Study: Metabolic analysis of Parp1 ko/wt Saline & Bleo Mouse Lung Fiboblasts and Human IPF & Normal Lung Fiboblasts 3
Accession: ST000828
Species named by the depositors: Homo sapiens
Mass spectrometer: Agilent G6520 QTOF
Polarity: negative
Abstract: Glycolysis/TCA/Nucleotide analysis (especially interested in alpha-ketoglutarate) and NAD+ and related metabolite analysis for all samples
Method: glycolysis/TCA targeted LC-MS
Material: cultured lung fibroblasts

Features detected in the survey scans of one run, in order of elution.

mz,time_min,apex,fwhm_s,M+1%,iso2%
208.934,13.94,6.2e2,46,-,-
143.108,13.96,8.1e2,18,-,-
256.850,13.97,1.3e3,17,-,-
306.853,13.99,5.8e2,8,-,-
959.972,14.01,9.6e2,8,-,-
581.957,14.02,6.5e2,59,-,-
298.841,14.02,5.8e2,16,-,-
280.980,14.04,6.2e2,7,-,-
227.203,14.06,1.0e3,11,-,-
121.029,14.06,9.1e2,15,-,-
1007.998,14.06,5.9e2,46,-,-
227.100,14.07,1.5e3,38,-,-
193.049,14.07,8.2e2,7,-,-
174.990,14.07,7.8e2,50,-,-
253.215,14.07,7.3e2,32,-,-
198.891,14.09,1.3e3,20,-,-
204.969,14.09,7.1e2,32,-,-
241.216,14.11,1.1e3,17,-,-
284.267,14.12,1.3e3,50,-,-
285.100,14.12,9.5e2,49,-,-
111.020,14.12,6.7e2,12,-,-
230.916,14.16,5.9e2,10,-,-
94.980,14.16,5.8e2,42,-,-
984.010,14.17,1.3e3,38,-,-
143.105,14.17,9.0e2,6,-,-
203.056,14.19,1.3e3,42,-,-
254.959,14.21,7.6e2,50,-,-
256.851,14.22,1.0e3,17,-,-
193.051,14.22,6.3e2,8,-,-
243.057,14.24,6.3e2,14,-,-
241.218,14.27,1.0e3,9,-,-
235.178,14.27,6.3e2,38,-,-
996.283,14.29,6.5e2,8,-,-
111.019,14.31,1.8e3,15,-,-
246.977,14.31,8.4e2,26,-,-
150.886,14.31,6.0e2,45,-,-
122.968,14.32,6.0e2,9,-,-
256.854,14.34,7.3e2,9,-,-
129.088,14.34,6.0e2,9,-,-
241.215,14.37,1.2e3,14,-,-
253.216,14.37,8.9e2,24,-,-
261.056,14.39,7.7e2,7,-,-
259.110,14.39,6.9e2,25,-,-
176.045,14.41,1.0e3,40,-,-
208.070,14.41,7.1e2,21,-,-
286.905,14.44,1.1e3,7,-,-
978.977,14.44,6.7e2,81,-,-
238.885,14.46,7.6e2,19,-,-
258.848,14.46,6.3e2,10,-,-
1007.993,14.49,8.5e2,11,-,-
173.104,14.49,7.8e2,22,-,-
286.909,14.54,1.1e3,35,-,-
171.139,14.54,9.5e2,12,-,-
152.881,14.54,6.8e2,10,-,-
193.052,14.56,9.5e2,39,-,-
241.218,14.57,1.1e3,8,-,-
269.928,14.57,6.2e2,15,-,-
208.933,14.59,1.2e3,37,-,-
191.986,14.59,9.9e2,12,-,-
223.021,14.59,9.1e2,21,-,-
195.046,14.59,5.9e2,18,-,-
249.032,14.62,1.6e3,25,-,-
213.966,14.62,8.6e2,12,-,-
210.929,14.64,6.6e2,14,-,-
129.091,14.64,5.8e2,33,-,-
115.003,14.66,1.3e3,14,-,-
214.031,14.66,6.5e2,14,-,-
174.986,14.66,6.1e2,10,-,-
325.017,14.66,6.0e2,8,-,-
142.022,14.67,1.4e3,7,-,-
88.040,14.67,6.7e2,19,-,-
116.071,14.69,6.9e2,64,-,-
978.975,14.69,6.5e2,41,-,-
487.284,14.69,6.2e2,10,-,-
133.032,14.71,1.3e3,16,-,-
210.933,14.71,6.4e2,13,-,-
114.019,14.71,6.1e2,17,-,-
173.102,14.71,5.8e2,11,-,-
470.249,14.71,5.8e2,10,-,-
345.026,14.72,1.3e3,11,-,-
261.060,14.72,1.0e3,19,-,-
323.045,14.74,1.4e3,12,-,-
283.944,14.74,1.2e3,18,-,-
192.957,14.74,5.8e2,16,-,-
984.002,14.76,1.2e3,36,-,-
171.103,14.77,1.3e3,12,-,-
1005.970,14.77,8.4e2,70,-,-
305.021,14.77,6.5e2,10,-,-
957.509,14.77,6.2e2,20,-,-
184.000,14.79,1.7e3,8,-,-
285.938,14.79,8.5e2,13,-,-
219.979,14.79,6.6e2,6,-,-
142.021,14.81,9.3e2,5,-,-
285.945,14.81,6.4e2,9,-,-
360.046,14.82,1.1e3,9,-,-
432.975,14.82,9.8e2,25,-,-
419.000,14.82,7.2e2,22,-,-
550.062,14.84,1.0e3,16,-,-
721.059,14.84,7.8e2,20,-,-
566.033,14.84,6.9e2,16,-,-
250.031,14.86,1.7e3,26,-,-
241.959,14.86,1.4e3,32,-,-
550.056,14.86,1.1e3,16,-,-
1005.974,14.86,7.0e2,22,-,-
1044.134,14.86,5.8e2,13,-,-
250.028,14.87,1.7e3,20,-,-
417.002,14.87,1.6e3,19,-,-
958.511,14.87,1.4e3,52,-,-
211.001,14.87,6.3e2,17,-,-
562.034,14.89,1.1e3,22,-,-
253.217,14.89,8.5e2,14,-,-
722.056,14.91,9.3e2,21,36,-
581.963,14.91,7.2e2,11,-,-
544.050,14.92,1.1e3,17,-,-
261.061,14.92,9.5e2,5,-,-
854.116,14.92,7.4e2,13,-,-
576.027,14.92,7.3e2,17,-,-
184.001,14.94,1.7e3,23,-,-
832.130,14.94,6.7e2,7,-,-
360.047,14.97,1.0e3,6,-,-
142.020,14.97,8.2e2,42,-,-
181.005,14.97,7.3e2,9,-,-
909.056,14.97,6.0e2,97,-,-
208.020,14.99,1.4e3,23,-,-
219.976,14.99,1.1e3,25,-,-
285.940,14.99,7.6e2,9,-,-
283.944,15.02,8.4e2,14,-,-
299.917,15.07,5.8e2,9,-,-
1007.988,15.09,6.8e2,23,-,-
129.089,15.09,6.1e2,29,-,-
160.061,15.11,1.3e3,14,-,-
299.003,15.11,7.1e2,49,-,-
259.129,15.12,9.1e2,23,-,-
223.021,15.12,6.5e2,26,-,-
227.201,15.14,9.0e2,54,-,-
325.017,15.21,9.5e2,21,-,-
285.098,15.21,7.8e2,35,-,-
241.060,15.21,6.4e2,6,-,-
1033.978,15.22,1.3e3,6,-,-
904.966,15.22,1.1e3,27,-,-
932.446,15.24,6.5e2,22,97,-
92.927,15.27,1.1e3,48,-,-
959.516,15.27,8.4e2,37,-,-
134.896,15.32,8.4e2,33,-,-
210.928,15.32,8.1e2,13,-,-
882.021,15.32,6.8e2,56,-,-
261.058,15.34,1.5e3,30,-,-
193.052,15.34,7.2e2,25,-,-
470.253,15.34,7.0e2,39,-,-
241.217,15.36,1.1e3,47,-,-
244.059,15.36,9.7e2,17,-,-
152.937,15.36,9.7e2,43,-,-
982.420,15.36,5.8e2,13,-,-
220.031,15.37,1.4e3,18,-,-
199.167,15.39,6.1e2,34,-,-
1080.008,15.41,7.1e2,162,-,-
136.934,15.41,6.7e2,38,-,-
278.044,15.41,6.1e2,18,-,-
911.456,15.41,5.9e2,11,132,-
96.969,15.44,1.1e3,21,-,-
182.057,15.44,1.0e3,29,-,-
345.087,15.46,6.8e2,46,-,-
78.959,15.47,1.1e3,18,-,-
121.028,15.47,8.8e2,8,-,-
339.032,15.47,7.3e2,37,-,-
243.083,15.47,6.5e2,17,-,-
122.983,15.49,9.7e2,21,-,-
261.055,15.51,1.3e3,10,-,-
176.046,15.51,7.7e2,5,-,-
134.892,15.51,7.2e2,11,-,-
248.040,15.52,7.5e2,29,-,-
223.017,15.54,8.7e2,6,-,-
1005.968,15.54,8.6e2,34,-,-
1007.992,15.54,6.3e2,10,-,-
967.999,15.56,1.1e3,54,-,-
174.991,15.56,7.1e2,10,-,-
274.050,15.57,9.3e2,71,-,-
281.248,15.59,1.5e3,100,-,-
192.956,15.59,7.2e2,24,-,-
173.005,15.61,5.8e2,7,-,-
174.952,15.66,7.3e2,6,-,-
171.103,15.67,8.5e2,18,-,-
245.112,15.69,7.8e2,19,-,-
261.058,15.71,1.4e3,32,-,-
968.000,15.71,1.2e3,15,-,-
1008.001,15.71,6.0e2,8,-,-
258.918,15.71,5.9e2,23,-,-
284.267,15.72,9.9e2,24,-,-
171.136,15.72,9.4e2,48,-,-
1010.017,15.72,6.6e2,7,-,-
339.030,15.74,7.1e2,36,-,-
116.970,15.76,1.6e3,13,-,-
235.181,15.76,7.0e2,13,-,-
234.922,15.79,6.6e2,37,-,-
195.808,15.79,6.2e2,59,-,-
210.930,15.81,1.4e3,29,-,-
174.990,15.81,6.3e2,13,-,-
223.020,15.81,6.0e2,14,-,-
218.029,15.84,1.1e3,13,-,-
116.071,15.84,7.4e2,64,-,-
